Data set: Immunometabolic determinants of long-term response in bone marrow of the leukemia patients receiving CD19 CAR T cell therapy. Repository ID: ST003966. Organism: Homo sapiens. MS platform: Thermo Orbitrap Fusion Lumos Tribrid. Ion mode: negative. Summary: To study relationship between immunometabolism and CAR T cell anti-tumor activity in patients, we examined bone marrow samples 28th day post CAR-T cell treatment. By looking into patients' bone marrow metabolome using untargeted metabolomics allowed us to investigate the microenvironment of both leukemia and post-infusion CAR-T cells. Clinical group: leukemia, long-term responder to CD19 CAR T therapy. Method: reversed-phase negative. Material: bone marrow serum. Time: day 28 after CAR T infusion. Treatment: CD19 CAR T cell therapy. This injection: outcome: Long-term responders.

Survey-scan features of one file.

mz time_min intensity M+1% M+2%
142.993 7.66 2.8e5 - -
229.874 7.66 2.0e5 - -
162.839 7.66 1.9e5 - -
494.193 7.67 8.1e5 30 -
387.185 7.67 4.9e5 18 -
768.381 7.67 4.4e5 47 -
219.845 7.67 2.7e5 - -
171.103 7.67 2.5e5 - -
239.092 7.69 3.0e5 - -
223.095 7.70 3.3e5 - -
539.250 7.71 4.6e5 - -
622.324 7.71 1.9e5 - -
875.355 7.73 1.1e6 53 -
943.342 7.73 2.4e5 - -
464.302 7.74 1.4e6 25 -
211.000 7.74 5.7e5 - -
193.009 7.74 2.3e5 - -
242.944 7.74 2.3e5 - -
203.111 7.74 2.0e5 - -
463.159 7.75 1.1e6 - -
159.103 7.75 2.7e5 - -
143.071 7.75 2.6e5 - -
173.003 7.75 2.2e5 - -
385.169 7.76 3.8e5 28 -
213.113 7.76 2.7e5 - -
481.245 7.76 2.6e5 - -
350.013 7.76 3.6e5 - -
483.151 7.76 2.7e5 - -
640.335 7.77 4.4e5 - -
494.193 7.77 3.1e5 - -
646.321 7.78 3.1e5 - -
331.192 7.79 3.5e5 - -
555.081 7.80 1.2e6 27 -
680.366 7.80 1.0e6 38 -
636.376 7.80 8.4e5 35 -
545.125 7.80 8.2e5 - -
600.285 7.80 7.2e5 36 -
279.124 7.80 6.3e5 - -
539.108 7.80 5.5e5 - -
301.106 7.80 5.2e5 - -
545.078 7.80 5.0e5 - -
577.062 7.80 4.7e5 - -
151.040 7.80 4.4e5 - -
576.055 7.80 3.5e5 - -
544.044 7.80 2.8e5 - -
457.208 7.80 2.0e5 - -
613.113 7.80 2.0e5 - -
748.353 7.80 1.9e5 - -
405.192 7.81 4.0e5 - -
329.176 7.81 3.5e5 - -
629.355 7.81 2.6e5 - -
241.011 7.82 8.7e5 - -
255.026 7.82 4.2e5 - -
564.159 7.82 3.8e5 - -
352.057 7.82 2.3e5 - -
464.302 7.83 3.0e5 - -
509.164 7.83 2.1e5 - -
228.160 7.86 9.6e5 - -
383.153 7.86 3.9e5 - -
646.322 7.87 2.3e5 - -
479.229 7.89 3.1e5 - -
297.125 7.90 5.5e5 - -
285.124 7.90 3.8e5 - -
269.139 7.90 2.9e5 - -
478.002 7.90 2.9e5 - -
279.124 7.91 6.6e5 - -
539.286 7.91 2.7e5 - -
151.040 7.91 2.5e5 - -
259.155 7.91 2.3e5 - -
505.266 7.92 9.8e5 28 -
448.010 7.92 7.7e5 - -
519.260 7.92 5.3e5 - -
662.355 7.92 2.3e5 - -
199.007 7.93 4.4e5 - -
247.137 7.93 2.0e5 - -
155.071 7.94 2.7e5 - -
385.169 7.94 2.3e5 - -
476.183 7.95 7.8e5 25 -
113.024 7.97 9.3e5 - -
301.106 7.97 8.1e5 16 -
545.078 7.97 5.7e5 - -
554.073 7.98 8.9e5 - -
211.098 7.98 4.9e5 - -
499.120 7.98 3.2e5 - -
613.113 7.98 2.4e5 - -
228.991 7.99 1.2e6 - -
237.035 7.99 3.4e5 - -
261.153 7.99 2.5e5 - -
345.038 7.99 2.4e5 - -
231.006 8.00 4.4e5 - -
511.076 8.00 3.5e5 37 48
225.113 8.00 3.2e5 - -
525.270 8.00 3.0e5 - -
933.301 8.01 1.3e6 40 10
545.125 8.01 1.3e6 22 -
539.108 8.01 9.0e5 28 -
577.062 8.01 6.1e5 30 22
544.044 8.01 5.6e5 46 24
176.998 8.01 5.5e5 - -
331.021 8.01 4.7e5 - -
297.125 8.01 4.6e5 - -
576.055 8.01 4.2e5 - -
208.984 8.01 4.1e5 - -
955.283 8.01 3.9e5 49 -
964.231 8.01 3.8e5 - -
271.155 8.01 3.3e5 - -
517.083 8.01 3.2e5 - -
493.112 8.01 3.2e5 - -
437.146 8.01 3.1e5 - -
976.504 8.01 2.9e5 - -
950.489 8.01 2.8e5 52 -
607.096 8.01 2.7e5 - -
535.097 8.01 2.5e5 - -
949.268 8.01 2.4e5 - -
113.789 8.01 2.0e5 - -
132.991 8.01 2.0e5 - -
795.418 8.02 8.7e5 - -
471.151 8.02 3.8e5 29 -
313.120 8.03 9.2e5 - -
387.185 8.03 6.1e5 20 -
583.313 8.04 1.0e6 36 -
592.350 8.05 4.3e5 - -
638.356 8.05 4.1e5 - -
413.164 8.05 2.9e5 - -
215.129 8.06 1.3e6 - -
553.229 8.06 9.6e5 33 -
594.365 8.06 3.1e5 - -
640.371 8.06 2.6e5 - -
500.136 8.07 7.2e5 29 -
481.208 8.08 3.1e5 - -
775.680 8.09 9.3e5 - -
407.281 8.09 4.3e5 - -
525.270 8.09 2.3e5 - -
271.155 8.10 1.1e6 - -
606.329 8.10 1.0e6 40 -
797.433 8.10 6.5e5 - -
223.098 8.11 2.3e5 - -
427.198 8.12 8.0e5 - -
159.103 8.12 2.6e5 - -
313.120 8.13 1.1e6 14 -
417.214 8.13 2.5e5 - -
467.265 8.13 2.0e5 - -
553.276 8.14 2.4e5 - -
565.302 8.15 5.4e5 36 -
610.361 8.17 4.0e5 - -
227.129 8.17 3.1e5 - -
273.171 8.17 2.2e5 - -
247.020 8.17 2.0e5 - -
523.182 8.18 5.8e5 - -
285.207 8.19 6.7e5 - -
553.229 8.19 4.4e5 - -
625.360 8.19 2.8e5 - -
681.347 8.19 2.1e5 - -
509.276 8.20 3.5e5 - -
331.176 8.21 7.1e5 - -
225.150 8.22 7.5e5 - -
544.259 8.22 6.2e5 35 -
451.141 8.22 2.1e5 - -
589.300 8.23 2.5e5 - -
195.007 8.23 1.9e5 - -
646.321 8.24 1.0e6 37 -
467.265 8.24 5.4e5 29 -
465.250 8.24 4.9e5 - -
303.027 8.24 3.4e5 - -
513.270 8.24 2.5e5 - -
583.313 8.25 2.5e5 - -
429.177 8.26 8.2e5 - -
245.049 8.26 7.4e5 - -
404.213 8.26 4.5e5 - -
505.266 8.26 3.5e5 - -
329.234 8.26 2.8e5 - -
239.129 8.26 2.0e5 - -
209.004 8.27 5.4e5 - -
152.117 8.27 2.7e5 - -
190.993 8.28 3.2e5 - -
145.008 8.28 2.3e5 - -
267.124 8.28 2.3e5 - -
579.279 8.29 7.6e5 - -
274.995 8.30 8.4e5 - -
180.989 8.30 8.0e5 - -
457.172 8.30 5.9e5 22 -
580.313 8.30 5.4e5 - -
587.235 8.30 4.6e5 - -
224.563 8.30 2.7e5 - -
294.983 8.30 2.0e5 - -
223.000 8.31 1.1e6 - -
244.985 8.31 6.8e5 - -
205.009 8.31 4.9e5 - -
185.003 8.31 3.5e5 - -
623.344 8.31 2.4e5 - -
516.294 8.32 6.5e5 - -
581.241 8.32 4.2e5 - -
164.997 8.32 3.3e5 - -
251.128 8.32 3.0e5 - -
523.316 8.33 8.7e5 26 -
625.212 8.33 4.1e5 - -
431.229 8.33 3.4e5 - -
287.032 8.34 4.5e5 - -
385.169 8.34 4.3e5 - -
224.062 8.35 1.2e6 - -
